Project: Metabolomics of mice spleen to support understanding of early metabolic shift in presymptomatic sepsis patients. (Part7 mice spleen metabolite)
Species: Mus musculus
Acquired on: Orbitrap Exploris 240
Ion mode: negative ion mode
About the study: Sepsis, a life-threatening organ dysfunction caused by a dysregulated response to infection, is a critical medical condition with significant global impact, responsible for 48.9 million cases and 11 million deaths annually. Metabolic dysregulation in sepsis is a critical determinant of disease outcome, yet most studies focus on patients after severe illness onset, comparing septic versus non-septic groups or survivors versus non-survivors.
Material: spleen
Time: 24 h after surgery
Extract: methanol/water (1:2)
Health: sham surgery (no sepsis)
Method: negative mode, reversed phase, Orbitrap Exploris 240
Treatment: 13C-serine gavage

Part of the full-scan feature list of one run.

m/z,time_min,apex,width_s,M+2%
593.831,5.86,7.8e4,3,-
342.167,5.86,6.7e4,5,-
291.021,5.87,5.0e5,3,35
233.096,5.87,4.5e5,3,-
688.310,5.87,4.4e5,2,-
326.997,5.87,3.8e5,3,-
500.178,5.87,2.3e5,3,-
317.094,5.87,1.7e5,3,-
446.980,5.87,1.7e5,3,-
570.161,5.87,7.8e4,3,-
399.272,5.87,6.7e4,3,-
435.229,5.87,6.2e4,3,-
524.152,5.88,1.9e5,3,-
452.192,5.88,1.1e5,3,-
176.039,5.88,1.1e5,3,-
369.037,5.88,9.9e4,4,-
320.023,5.89,5.2e5,3,-
345.128,5.89,5.1e5,3,-
589.357,5.89,4.9e5,3,-
357.214,5.89,4.9e5,2,-
403.220,5.89,3.5e5,3,-
516.189,5.89,2.4e5,3,-
356.000,5.89,2.0e5,3,-
322.020,5.89,1.6e5,3,-
331.060,5.89,1.6e5,2,-
321.031,5.89,1.4e5,3,-
357.997,5.89,1.1e5,3,-
299.123,5.89,1.1e5,3,-
357.008,5.89,9.5e4,3,-
359.005,5.89,6.4e4,3,-
331.178,5.90,1.4e5,3,-
391.199,5.90,8.4e4,3,-
178.978,5.92,5.2e5,6,-
430.181,5.92,3.5e5,3,-
162.839,5.92,3.4e5,9,-
160.842,5.92,3.3e5,7,-
352.164,5.92,3.2e5,3,-
336.859,5.92,2.6e5,17,-
136.910,5.92,2.3e5,17,-
125.873,5.92,2.3e5,4,-
180.900,5.92,2.3e5,8,-
126.881,5.92,1.9e5,8,-
227.894,5.92,1.7e5,6,-
170.871,5.92,1.7e5,8,-
137.899,5.92,1.7e5,5,-
239.903,5.92,1.6e5,11,-
229.874,5.92,1.5e5,5,-
217.866,5.92,1.5e5,5,-
424.007,5.92,1.4e5,3,-
127.870,5.92,1.4e5,4,-
128.878,5.92,1.2e5,9,-
172.868,5.92,1.1e5,8,-
164.836,5.92,1.1e5,7,-
183.848,5.92,1.0e5,6,-
354.161,5.92,1.0e5,3,-
413.978,5.92,1.0e5,3,-
316.188,5.92,9.2e4,3,-
326.830,5.92,9.0e4,7,-
416.165,5.92,7.7e4,3,-
192.993,5.92,7.7e4,8,-
258.916,5.92,7.3e4,11,-
197.902,5.92,7.1e4,5,-
503.197,5.92,6.8e4,3,-
136.863,5.92,6.7e4,8,-
189.858,5.92,6.5e4,5,-
238.858,5.92,6.4e4,5,-
225.897,5.93,5.2e5,5,-
135.902,5.93,5.0e5,5,-
215.869,5.93,2.2e5,5,-
207.931,5.93,1.6e5,11,-
211.918,5.93,1.5e5,5,-
338.149,5.93,8.9e4,4,-
219.845,5.93,7.4e4,5,-
248.887,5.93,6.8e4,5,-
205.840,5.93,6.5e4,4,-
207.837,5.93,6.4e4,5,-
343.130,5.94,4.3e5,3,-
875.428,5.94,1.2e5,3,-
488.053,5.94,9.3e4,3,-
358.198,5.94,8.8e4,3,-
456.029,5.94,8.3e4,3,-
457.123,5.94,6.6e4,3,-
390.095,5.94,6.3e4,3,-
425.100,5.94,6.1e4,3,-
354.021,5.95,5.7e5,3,-
284.125,5.95,4.5e5,3,-
276.102,5.95,4.2e5,3,-
329.081,5.95,3.8e5,3,-
355.028,5.95,3.7e5,3,-
319.052,5.95,3.2e5,3,-
356.018,5.95,3.0e5,3,-
343.149,5.95,2.1e5,3,-
328.073,5.95,1.9e5,3,-
357.025,5.95,1.9e5,3,-
312.079,5.95,1.7e5,3,-
297.143,5.95,1.5e5,3,-
244.076,5.95,1.4e5,3,-
475.011,5.95,1.4e5,3,-
370.084,5.95,1.3e5,3,-
331.081,5.95,1.2e5,3,-
372.083,5.95,1.2e5,3,-
397.068,5.95,9.1e4,3,-
318.044,5.95,8.6e4,3,-
321.049,5.95,8.4e4,3,-
230.153,5.95,8.4e4,3,-
378.035,5.95,7.6e4,3,-
387.055,5.95,6.9e4,3,-
314.076,5.95,6.8e4,3,-
185.166,5.95,6.7e4,3,-
358.015,5.95,6.2e4,3,-
172.991,5.96,3.8e5,3,-
516.341,5.96,2.9e5,3,-
400.170,5.96,1.9e5,4,-
332.183,5.96,1.4e5,3,-
446.176,5.96,7.6e4,3,-
265.133,5.96,6.7e4,3,-
481.144,5.96,6.5e4,3,-
328.188,5.97,2.9e5,3,-
332.146,5.97,2.8e5,3,-
322.154,5.97,2.3e5,3,-
323.125,5.97,1.8e5,3,-
359.183,5.97,1.3e5,3,-
355.198,5.97,1.2e5,3,-
538.165,5.97,1.1e5,3,-
287.125,5.97,9.7e4,3,-
405.144,5.97,6.9e4,3,-
367.198,5.97,6.5e4,3,-
358.047,5.98,3.4e5,3,-
481.242,5.98,3.3e5,3,-
313.049,5.98,2.6e5,3,-
281.112,5.98,2.2e5,3,-
349.026,5.98,1.8e5,3,-
663.265,5.98,1.8e5,3,-
348.018,5.98,1.8e5,3,-
359.055,5.98,1.4e5,3,-
380.194,5.98,1.4e5,3,-
334.189,5.98,1.2e5,3,-
354.052,5.98,1.1e5,3,-
128.035,5.98,8.6e4,3,-
427.042,5.98,7.6e4,3,-
342.052,5.98,7.4e4,3,-
356.183,5.98,7.3e4,5,-
383.995,5.98,7.1e4,3,-
89.024,5.99,3.4e5,16,-
641.346,5.99,2.6e5,3,-
444.196,5.99,2.1e5,3,-
408.178,5.99,1.5e5,3,-
376.057,5.99,1.0e5,2,-
413.204,5.99,8.0e4,4,-
582.290,5.99,6.7e4,3,-
677.304,5.99,6.6e4,3,-
267.081,6.00,4.7e5,3,-
288.157,6.00,1.7e5,3,-
267.112,6.00,1.2e5,3,-
350.172,6.00,1.1e5,5,-
721.307,6.00,9.6e4,3,-
405.251,6.00,6.4e4,3,-
344.031,6.02,3.0e5,3,-
345.039,6.02,3.0e5,3,-
210.077,6.02,2.2e5,3,-
267.096,6.02,2.2e5,3,-
335.011,6.02,1.7e5,3,-
546.315,6.02,1.7e5,2,-
334.003,6.02,1.5e5,3,-
513.221,6.02,1.4e5,2,-
183.114,6.02,1.3e5,3,-
299.034,6.02,1.3e5,3,-
393.191,6.02,1.3e5,3,-
340.037,6.02,1.2e5,2,-
343.995,6.02,1.2e5,14,-
471.208,6.02,9.7e4,3,-
338.149,6.02,7.8e4,3,-
413.027,6.02,7.7e4,3,-
246.111,6.02,6.0e4,3,-
414.186,6.03,4.5e5,3,-
343.199,6.03,2.8e5,3,-
336.170,6.03,2.4e5,3,-
291.102,6.03,1.5e5,2,-
875.427,6.03,1.4e5,3,-
399.111,6.03,1.3e5,3,-
457.192,6.03,1.2e5,4,-
363.189,6.03,9.9e4,3,-
764.449,6.03,7.6e4,3,-
338.167,6.03,7.4e4,3,-
335.136,6.03,6.2e4,3,-
308.138,6.04,2.5e5,3,26
372.062,6.04,6.2e4,7,-
332.014,6.05,4.8e5,3,-
308.125,6.05,4.6e5,3,14
321.985,6.05,3.7e5,3,-
491.284,6.05,3.5e5,3,-
474.294,6.05,3.3e5,3,-
240.135,6.05,3.1e5,3,-
542.281,6.05,2.7e5,3,-
428.288,6.05,2.5e5,3,-
520.112,6.05,1.9e5,2,-
322.993,6.05,1.8e5,3,-
323.982,6.05,1.6e5,3,-
461.244,6.05,1.5e5,3,-
287.016,6.05,1.2e5,3,-
357.961,6.05,1.2e5,3,-
386.155,6.05,1.0e5,4,-
359.958,6.05,9.0e4,3,-
318.167,6.05,8.1e4,3,-
371.230,6.05,7.5e4,3,-
366.215,6.05,6.7e4,5,-
324.990,6.05,6.6e4,3,-
129.056,6.06,3.4e5,3,-
527.255,6.06,3.2e5,3,-
538.119,6.06,2.6e5,3,-
351.029,6.06,2.4e5,3,-
639.348,6.06,2.2e5,3,-
357.214,6.06,1.8e5,3,-
594.761,6.06,1.8e5,3,-
269.073,6.06,1.0e5,3,-
328.019,6.06,9.3e4,3,-
296.092,6.06,6.4e4,3,-
350.021,6.07,4.8e5,3,-
254.114,6.07,3.4e5,3,-
348.160,6.07,3.0e5,3,-
339.992,6.07,2.6e5,4,-
341.000,6.07,1.4e5,3,-
375.968,6.07,1.2e5,3,-
514.213,6.07,1.2e5,3,-
581.321,6.07,1.2e5,3,-
407.144,6.07,1.2e5,3,-
319.091,6.07,1.1e5,3,-
329.183,6.07,9.7e4,4,-
376.976,6.07,9.6e4,3,-
462.151,6.07,9.1e4,3,-
353.029,6.07,8.5e4,3,-
680.879,6.07,8.5e4,3,-
947.522,6.07,8.2e4,3,-
419.016,6.07,8.1e4,3,-
692.362,6.07,7.9e4,4,-
377.965,6.07,7.7e4,3,-
463.216,6.07,7.4e4,3,-
436.197,6.07,7.2e4,3,-
341.989,6.07,7.0e4,3,-
277.101,6.07,7.0e4,3,-
305.023,6.07,6.2e4,3,-
392.108,6.08,3.2e5,2,-
378.040,6.08,2.2e5,3,-
709.328,6.08,1.6e5,3,-
443.176,6.08,1.5e5,3,-
411.225,6.08,1.4e5,4,-
541.372,6.08,1.2e5,3,-
365.160,6.08,1.1e5,3,-
344.183,6.08,8.5e4,3,-
342.167,6.08,6.5e4,3,-
741.358,6.09,4.0e5,3,-
423.037,6.09,3.0e5,3,-
445.054,6.09,2.7e5,3,-
272.162,6.09,2.3e5,3,-
316.188,6.09,2.2e5,3,-
331.061,6.09,1.6e5,3,-
609.326,6.09,1.4e5,2,-
413.008,6.09,1.3e5,3,-
171.012,6.09,1.2e5,7,-
582.318,6.09,1.2e5,3,-
346.102,6.09,1.1e5,3,-
304.134,6.09,9.6e4,3,-
369.214,6.09,8.3e4,3,-
564.308,6.09,7.3e4,3,-
366.180,6.10,3.6e5,3,-
376.188,6.10,3.1e5,7,-
393.199,6.10,2.7e5,3,-
475.126,6.10,2.2e5,2,-
628.848,6.10,2.2e5,3,-
465.097,6.10,1.9e5,3,-
455.068,6.10,1.6e5,3,-
302.172,6.10,1.1e5,3,-
430.128,6.10,1.0e5,3,-
368.177,6.10,9.7e4,3,-
125.873,6.10,7.8e4,4,-
669.399,6.10,7.0e4,4,-
389.186,6.10,6.9e4,3,-
367.037,6.10,6.8e4,3,-
373.070,6.10,6.6e4,13,-
653.364,6.10,6.4e4,3,-
357.251,6.11,4.1e5,3,-
364.049,6.11,3.5e5,3,-
560.367,6.11,2.4e5,3,-
558.237,6.11,1.5e5,3,-
366.046,6.11,1.4e5,7,-
319.052,6.11,1.2e5,7,-
433.210,6.11,1.2e5,3,-
489.294,6.11,1.1e5,2,-
356.200,6.11,1.1e5,3,-
354.020,6.11,1.0e5,3,-
548.209,6.11,9.5e4,4,-
355.028,6.11,8.5e4,5,-
356.017,6.11,7.7e4,6,-
328.073,6.11,7.0e4,3,-
446.175,6.11,6.8e4,3,-
470.262,6.11,6.7e4,3,-
396.022,6.13,4.7e5,3,-
259.130,6.13,4.4e5,4,-
592.340,6.13,4.2e5,3,-
623.353,6.13,3.0e5,2,-
320.162,6.13,2.3e5,3,-
366.016,6.13,2.0e5,3,-
590.209,6.13,1.2e5,2,-
404.054,6.13,9.9e4,3,-
315.117,6.13,7.5e4,5,-
434.155,6.13,7.2e4,3,-
394.199,6.14,1.9e5,4,-
308.126,6.14,1.4e5,3,-
463.260,6.14,1.3e5,3,-
698.313,6.14,8.5e4,3,-
402.056,6.14,8.2e4,3,-
419.042,6.14,6.5e4,3,-
598.321,6.14,6.3e4,3,-
360.029,6.15,4.1e5,3,-
405.027,6.15,4.0e5,3,-
245.114,6.15,3.9e5,3,-
286.177,6.15,3.8e5,3,-
328.092,6.15,3.4e5,3,-
374.097,6.15,3.4e5,3,-
414.186,6.15,2.1e5,3,-
563.111,6.15,1.4e5,3,-
394.998,6.15,1.3e5,3,-
591.315,6.15,1.1e5,3,-
312.193,6.15,8.8e4,3,-
471.208,6.15,6.9e4,3,-
580.336,6.16,4.3e5,3,-
350.172,6.16,4.1e5,3,-
371.230,6.16,3.9e5,3,-
349.013,6.16,3.9e5,3,-
348.005,6.16,3.3e5,3,-
464.165,6.16,2.7e5,3,-
457.303,6.16,2.4e5,3,-
372.214,6.16,2.4e5,3,-
386.149,6.16,2.3e5,3,-
370.084,6.16,2.3e5,3,-
507.097,6.16,2.2e5,3,-
385.257,6.16,2.2e5,3,-
343.149,6.16,2.0e5,3,-
378.167,6.16,2.0e5,2,-
532.163,6.16,1.9e5,3,-
416.194,6.16,1.8e5,3,-
271.070,6.16,1.6e5,3,-
364.188,6.16,1.6e5,3,-
365.160,6.16,1.6e5,3,-
407.207,6.16,1.5e5,2,-
431.288,6.16,1.5e5,5,-
297.143,6.16,1.5e5,3,-
396.178,6.16,1.5e5,3,-
485.223,6.16,1.5e5,2,-
185.166,6.16,1.3e5,3,-
413.168,6.16,1.3e5,3,-
265.133,6.16,1.3e5,3,-
230.153,6.16,1.2e5,3,-
338.984,6.16,9.6e4,3,-
394.011,6.16,8.7e4,3,-
205.035,6.16,8.6e4,3,-
118.993,6.16,7.8e4,36,-
414.236,6.16,7.1e4,5,-
318.148,6.16,6.3e4,2,-
191.020,6.16,6.3e4,5,-
377.192,6.16,6.1e4,5,-
300.204,6.17,3.2e5,3,-
451.168,6.17,2.1e5,3,-
329.081,6.17,2.0e5,3,-
366.215,6.17,1.6e5,3,-
324.133,6.17,1.6e5,2,-
402.149,6.17,1.4e5,3,-
288.157,6.17,1.2e5,7,-
145.051,6.17,1.0e5,5,-
420.218,6.18,5.6e5,3,-
148.044,6.18,4.2e5,3,-
465.272,6.18,4.2e5,2,-
453.226,6.18,2.6e5,3,-
713.376,6.18,1.8e5,3,-
782.406,6.18,1.1e5,4,-
783.474,6.18,1.1e5,3,-
234.061,6.18,9.5e4,3,-
496.221,6.18,9.4e4,3,-
526.231,6.18,9.2e4,3,-
330.982,6.18,8.9e4,3,-
289.979,6.18,8.5e4,3,-
315.927,6.18,7.8e4,3,-
304.047,6.18,7.5e4,3,-
279.951,6.18,6.7e4,3,-
356.183,6.18,6.0e4,4,-
142.051,6.19,4.2e5,3,-
560.114,6.19,3.6e5,2,-
495.283,6.19,2.6e5,3,-
849.448,6.19,2.3e5,3,-
303.096,6.19,2.1e5,3,-
570.142,6.19,1.8e5,3,-
494.273,6.19,1.4e5,2,-
523.220,6.19,1.4e5,5,-
117.056,6.19,1.3e5,3,-
376.037,6.19,1.3e5,3,-
334.977,6.19,1.1e5,3,-
349.102,6.19,9.5e4,3,-
236.106,6.19,7.7e4,3,-
351.078,6.19,7.1e4,3,-
371.084,6.19,6.7e4,5,-
